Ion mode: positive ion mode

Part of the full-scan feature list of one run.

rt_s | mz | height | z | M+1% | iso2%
241 | 547.738 | 2.7e4 | - | - | -
241 | 546.950 | 2.0e4 | - | - | -
241 | 552.920 | 1.9e4 | - | - | -
241 | 679.176 | 1.5e4 | - | - | -
241 | 686.896 | 1.4e4 | - | - | -
241 | 688.398 | 1.4e4 | - | - | -
241 | 909.519 | 1.4e4 | - | - | -
241 | 907.862 | 1.3e4 | 3 | 133 | -
241 | 910.178 | 1.3e4 | - | - | -
241 | 553.324 | 1.3e4 | - | - | -
241 | 686.644 | 1.2e4 | 2 | 86 | -
241 | 541.934 | 1.1e4 | - | - | -
242 | 696.672 | 5.6e4 | - | - | -
242 | 560.346 | 5.4e4 | - | - | -
242 | 694.689 | 5.3e4 | - | - | -
242 | 919.232 | 5.0e4 | 3 | 163 | -
242 | 696.420 | 4.8e4 | 2 | 81 | -
242 | 559.357 | 4.3e4 | - | - | -
242 | 695.929 | 4.1e4 | - | - | -
242 | 920.888 | 3.9e4 | 3 | 134 | -
242 | 924.193 | 2.2e4 | 3 | 136 | -
242 | 562.126 | 2.1e4 | - | - | -
242 | 699.404 | 2.1e4 | - | - | -
242 | 697.905 | 2.0e4 | - | - | -
242 | 564.927 | 1.8e4 | - | - | -
242 | 697.656 | 1.6e4 | - | - | -
242 | 688.146 | 1.3e4 | - | - | -
242 | 923.540 | 1.1e4 | - | - | -
242 | 565.922 | 1.1e4 | - | - | -
242 | 562.323 | 9.6e3 | - | - | -
242 | 231.906 | 7.5e3 | - | - | -
242 | 565.346 | 5.8e4 | - | - | -
242 | 706.934 | 5.4e4 | - | - | -
242 | 935.562 | 5.0e4 | 3 | 138 | -
242 | 564.355 | 4.7e4 | - | - | -
242 | 568.164 | 4.4e4 | - | - | -
242 | 700.936 | 3.9e4 | - | - | -
242 | 565.550 | 3.5e4 | 1 | 53 | -
242 | 564.558 | 3.3e4 | - | - | -
242 | 710.410 | 3.2e4 | 1 | 39 | -
242 | 937.549 | 2.9e4 | - | - | -
242 | 570.930 | 2.8e4 | - | - | -
242 | 938.864 | 2.6e4 | 3 | 156 | -
242 | 557.541 | 2.6e4 | - | - | -
242 | 582.335 | 2.4e4 | - | - | -
242 | 559.549 | 2.2e4 | - | - | -
242 | 937.885 | 2.1e4 | - | - | -
242 | 699.150 | 2.1e4 | - | - | -
242 | 700.684 | 2.0e4 | - | - | -
242 | 710.661 | 2.0e4 | - | - | -
242 | 922.542 | 2.0e4 | 3 | 118 | -
242 | 571.130 | 2.0e4 | - | - | -
242 | 570.329 | 1.9e4 | - | - | -
242 | 692.418 | 1.9e4 | - | - | -
242 | 573.729 | 1.7e4 | - | - | -
242 | 702.162 | 1.7e4 | - | - | -
242 | 572.731 | 1.5e4 | - | - | -
242 | 554.134 | 1.3e4 | - | - | -
242 | 571.326 | 1.2e4 | - | - | -
242 | 558.321 | 7.5e3 | - | - | -
242 | 573.158 | 5.4e4 | - | - | -
242 | 950.239 | 5.2e4 | 3 | 142 | -
242 | 574.352 | 4.7e4 | 1 | 59 | -
242 | 573.362 | 4.6e4 | - | - | -
242 | 721.159 | 4.1e4 | 2 | 66 | -
242 | 573.951 | 3.9e4 | - | - | -
242 | 570.530 | 3.3e4 | - | - | -
242 | 711.944 | 3.3e4 | - | - | -
242 | 578.155 | 2.9e4 | - | - | -
242 | 708.911 | 2.9e4 | - | - | -
242 | 953.540 | 2.8e4 | 3 | 142 | -
242 | 574.931 | 2.6e4 | - | - | -
242 | 579.134 | 2.1e4 | - | - | -
242 | 709.163 | 2.0e4 | - | - | -
242 | 582.532 | 1.9e4 | - | - | -
242 | 712.917 | 1.8e4 | - | - | -
242 | 580.134 | 1.6e4 | - | - | -
242 | 581.332 | 1.5e4 | - | - | -
242 | 574.728 | 1.5e4 | - | - | -
242 | 571.524 | 1.2e4 | - | - | -
242 | 567.128 | 1.1e4 | - | - | -
242 | 692.673 | 1.1e4 | - | - | -
242 | 575.530 | 1.0e4 | - | - | -
242 | 709.412 | 9.9e3 | - | - | -
242 | 943.578 | 8.8e3 | - | - | -
243 | 579.544 | 5.2e4 | - | - | -
243 | 578.952 | 4.3e4 | - | - | -
243 | 719.916 | 3.0e4 | - | - | -
243 | 720.910 | 2.7e4 | 1 | 54 | -
243 | 568.347 | 2.7e4 | - | - | -
243 | 581.535 | 2.3e4 | - | - | -
243 | 951.892 | 2.3e4 | 3 | 146 | -
243 | 562.945 | 2.1e4 | - | - | -
243 | 719.667 | 2.1e4 | 2 | 104 | -
243 | 580.331 | 1.9e4 | - | - | -
243 | 583.533 | 1.7e4 | 1 | 53 | -
243 | 575.933 | 1.6e4 | - | - | -
243 | 579.932 | 1.6e4 | - | - | -
243 | 724.437 | 1.6e4 | - | - | -
243 | 576.129 | 1.3e4 | - | - | -
